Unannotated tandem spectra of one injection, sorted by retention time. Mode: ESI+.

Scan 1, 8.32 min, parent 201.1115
strong (>30%): 183.0930 129.0966
medium (5-30%): 111.0878 155.0649 147.0493 171.0301 169.0427

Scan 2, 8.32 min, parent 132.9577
strong (>30%): 88.9911 101.0378
medium (5-30%): 87.0980 86.1169 105.0913 115.0624 88.0313 90.1261
weak (<5%): 97.1207

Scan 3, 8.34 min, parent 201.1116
strong (>30%): 183.1038 129.0630
medium (5-30%): 111.0668 155.0260 147.0636 169.0462 171.0071

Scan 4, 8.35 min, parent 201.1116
strong (>30%): 183.0849 129.0744
medium (5-30%): 111.0586 155.0140 169.0235 170.9482 147.0568

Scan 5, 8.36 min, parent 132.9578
strong (>30%): 88.9868 101.0323
medium (5-30%): 87.0835 105.1314 86.1013 88.0266 115.1190 97.0284
weak (<5%): 90.1017

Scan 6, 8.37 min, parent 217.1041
strong (>30%): 199.0472 198.1552 185.0567 186.9741 189.0504
medium (5-30%): 173.0656 145.0793 171.0521 155.0565 174.1620 161.0972 157.0623
weak (<5%): 175.1484 203.0873 186.0320

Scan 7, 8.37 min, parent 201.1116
strong (>30%): 183.1313 129.0737
medium (5-30%): 111.1141 155.0643 147.0573 171.0531 169.0223

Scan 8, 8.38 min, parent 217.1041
strong (>30%): 199.0654 198.2014 185.0694 189.0920 187.0236
medium (5-30%): 173.0831 171.0831 145.0880 155.0862 175.1791 157.1163 161.0763
weak (<5%): 174.1120

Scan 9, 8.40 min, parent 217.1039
strong (>30%): 199.0414 198.1663 189.0872 187.0126 185.1374
medium (5-30%): 173.0780 145.0237 175.1370 161.1010 171.1477 155.1313 199.9039
weak (<5%): 143.1584 174.1436

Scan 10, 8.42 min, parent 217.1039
strong (>30%): 199.0702 198.1806 189.0265 185.0365 187.0128
medium (5-30%): 173.1131 145.0627 174.1450 155.1599 161.1555 175.1201 171.1024
weak (<5%): 147.1337

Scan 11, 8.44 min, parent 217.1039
strong (>30%): 199.0850 198.1928 185.1067 189.0960 187.0543
medium (5-30%): 155.1552 161.0553 145.0032 171.0908 173.1407 174.2261 175.1138 126.1485
weak (<5%): 186.2314

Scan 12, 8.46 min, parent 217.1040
strong (>30%): 199.0840 198.1824 185.0702 187.0346 189.0587
medium (5-30%): 145.0273 173.0785 161.1172 171.1282 155.1532 174.0881 188.1894

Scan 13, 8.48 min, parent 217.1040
strong (>30%): 199.0639 198.1503 186.9956 189.0750 185.1306
medium (5-30%): 173.0668 145.0586 155.1681 171.1290 159.1203
weak (<5%): 174.0426 186.1909 175.1335

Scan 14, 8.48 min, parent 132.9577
strong (>30%): 88.9346 100.9994
medium (5-30%): 86.1049 87.0540 105.0394 115.0273 88.0074 90.0264
weak (<5%): 91.1129 96.9939

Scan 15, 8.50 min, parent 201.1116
strong (>30%): 183.0816 129.0784
medium (5-30%): 111.0884 155.0589 171.0151 169.0804 147.0682
weak (<5%): 157.0703 173.1163

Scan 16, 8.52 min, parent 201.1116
strong (>30%): 183.0993 129.0813
medium (5-30%): 111.0955 155.0531 171.0020 169.0170 147.0851 173.0936

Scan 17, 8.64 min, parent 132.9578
strong (>30%): 89.0032 101.0197
medium (5-30%): 86.1049 87.0611 105.0819 88.0741
weak (<5%): 90.0460

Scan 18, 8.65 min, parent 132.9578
strong (>30%): 88.9536 101.0085
medium (5-30%): 87.0828 86.0844 105.0705 115.1522 88.0072 91.0369
weak (<5%): 97.1104

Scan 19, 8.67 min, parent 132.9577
strong (>30%): 88.9610 101.0224
medium (5-30%): 87.0933 105.0876 88.0628
weak (<5%): 90.1085

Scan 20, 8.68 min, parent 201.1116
strong (>30%): 183.0959 129.0716
medium (5-30%): 111.1079 155.0179 169.0111 147.0862
weak (<5%): 171.0190

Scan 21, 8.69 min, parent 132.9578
strong (>30%): 88.9903 101.0579
medium (5-30%): 87.0773 115.0751 88.0467
weak (<5%): 90.0870

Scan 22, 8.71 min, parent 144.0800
strong (>30%): 112.1429 98.0920 127.0537 117.1331 126.0898 116.0843
medium (5-30%): 99.0706 101.0409 111.1365 127.9645 115.0977 113.1511
weak (<5%): 102.0591

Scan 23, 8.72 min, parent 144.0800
strong (>30%): 112.1527 127.1031
medium (5-30%): 84.0676 116.1337 126.1668 99.9914 101.1149 111.1030

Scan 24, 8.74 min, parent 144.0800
strong (>30%): 127.0245 112.1225 117.1317
medium (5-30%): 99.0682 126.1227 58.0297
weak (<5%): 101.0373

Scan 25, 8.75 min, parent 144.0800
strong (>30%): 127.0708
medium (5-30%): 99.0567 117.1469 98.1266 100.0707

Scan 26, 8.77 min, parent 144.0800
strong (>30%): 127.0573 117.1097
medium (5-30%): 112.1403 116.1444 118.1117 113.0515

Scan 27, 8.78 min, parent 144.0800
strong (>30%): 126.9840 116.9637
medium (5-30%): 112.1344 99.0948 136.1238 126.1236 101.0934
weak (<5%): 85.0583

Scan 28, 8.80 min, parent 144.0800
strong (>30%): 127.0327 117.1537 99.0852
medium (5-30%): 84.0144 88.1238 126.1124 84.9897
weak (<5%): 102.1068

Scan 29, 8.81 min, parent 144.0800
strong (>30%): 127.0713 99.1215 112.1197
medium (5-30%): 117.1112 118.0473 115.9906

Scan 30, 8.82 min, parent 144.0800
strong (>30%): 127.0326 99.0877
medium (5-30%): 112.1473 126.0605

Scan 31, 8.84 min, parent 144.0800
strong (>30%): 127.0558
medium (5-30%): 99.1275 98.0532 126.1277

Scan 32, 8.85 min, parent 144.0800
strong (>30%): 127.0767
medium (5-30%): 112.1460 126.1013
weak (<5%): 101.0867

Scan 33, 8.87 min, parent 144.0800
strong (>30%): 127.0378
medium (5-30%): 112.0774 84.0970 126.0741
weak (<5%): 85.1076

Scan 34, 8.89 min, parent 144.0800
strong (>30%): 127.0659 99.0668
medium (5-30%): 112.0686 126.0919
weak (<5%): 85.0739 88.1015 101.0324

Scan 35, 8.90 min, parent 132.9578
strong (>30%): 88.9726 100.9928
medium (5-30%): 87.0943 105.0569 88.0285 115.1557 90.0714

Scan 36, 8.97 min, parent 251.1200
strong (>30%): 223.0581
medium (5-30%): 233.1334 219.0202 205.0230 191.0204
weak (<5%): 166.1438 207.1850 234.1473 237.0854

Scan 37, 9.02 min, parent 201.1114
strong (>30%): 183.0555 129.0238
medium (5-30%): 111.0573 154.9993 168.9638 147.0221 173.0428

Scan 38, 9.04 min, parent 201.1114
strong (>30%): 183.0949 129.0395
medium (5-30%): 111.0742 169.0094 155.0577 147.0792 173.1581

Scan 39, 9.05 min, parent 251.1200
strong (>30%): 223.0171
medium (5-30%): 218.9599 233.1847 191.0905 204.9978 207.0248

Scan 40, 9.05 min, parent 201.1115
strong (>30%): 183.0547 129.0606 111.0798
medium (5-30%): 169.0274 173.1614 155.0914 147.0485
weak (<5%): 101.0806 171.0136

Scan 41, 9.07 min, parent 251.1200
strong (>30%): 222.9998
medium (5-30%): 219.0953 233.1447 204.9290 206.9894 191.0592

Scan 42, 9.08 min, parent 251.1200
strong (>30%): 222.9946
medium (5-30%): 218.9753 233.1205 205.0092 207.0325
weak (<5%): 190.9886

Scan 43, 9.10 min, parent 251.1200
strong (>30%): 223.0505
medium (5-30%): 219.0465 233.1600 205.0639 191.1484 207.1289
weak (<5%): 209.0324

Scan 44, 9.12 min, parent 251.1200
strong (>30%): 222.9737
medium (5-30%): 218.9932 233.0966 204.9937 207.0399 190.9484

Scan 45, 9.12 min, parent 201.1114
strong (>30%): 183.1029 129.0689
medium (5-30%): 111.1166 169.0031 155.0549 147.0637
weak (<5%): 173.1121

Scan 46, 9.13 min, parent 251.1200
strong (>30%): 222.9794
medium (5-30%): 218.9560 233.0601 205.0089 191.0016
weak (<5%): 209.0123 206.9670

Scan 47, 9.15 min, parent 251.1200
strong (>30%): 223.0591
medium (5-30%): 219.0026 233.1200 205.0424 207.0161
weak (<5%): 191.0442

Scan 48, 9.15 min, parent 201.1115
strong (>30%): 183.0742 129.0527
medium (5-30%): 111.0601 169.0237 147.0210 155.0106 171.0559

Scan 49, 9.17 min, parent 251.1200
strong (>30%): 223.0391
medium (5-30%): 218.9592 233.1123 207.0078 204.9877 191.0476 209.0728

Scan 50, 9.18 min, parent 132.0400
strong (>30%): 88.9516 86.0834
medium (5-30%): 87.9813 87.0022 105.1156 104.1032 99.9079

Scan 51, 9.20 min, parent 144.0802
strong (>30%): 127.0760 112.0762 98.1137 99.0654
medium (5-30%): 84.0812 126.0228 116.1257 101.0166 115.0057 113.0765 100.1063 85.0824 102.1116

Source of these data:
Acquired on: LTQ Orbitrap Velos (Thermo Scientific)
Preparation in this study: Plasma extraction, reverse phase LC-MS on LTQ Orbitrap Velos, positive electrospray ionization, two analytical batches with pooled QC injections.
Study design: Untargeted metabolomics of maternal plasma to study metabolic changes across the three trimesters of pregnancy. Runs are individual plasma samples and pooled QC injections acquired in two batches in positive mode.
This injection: run type: pooled QC
Title: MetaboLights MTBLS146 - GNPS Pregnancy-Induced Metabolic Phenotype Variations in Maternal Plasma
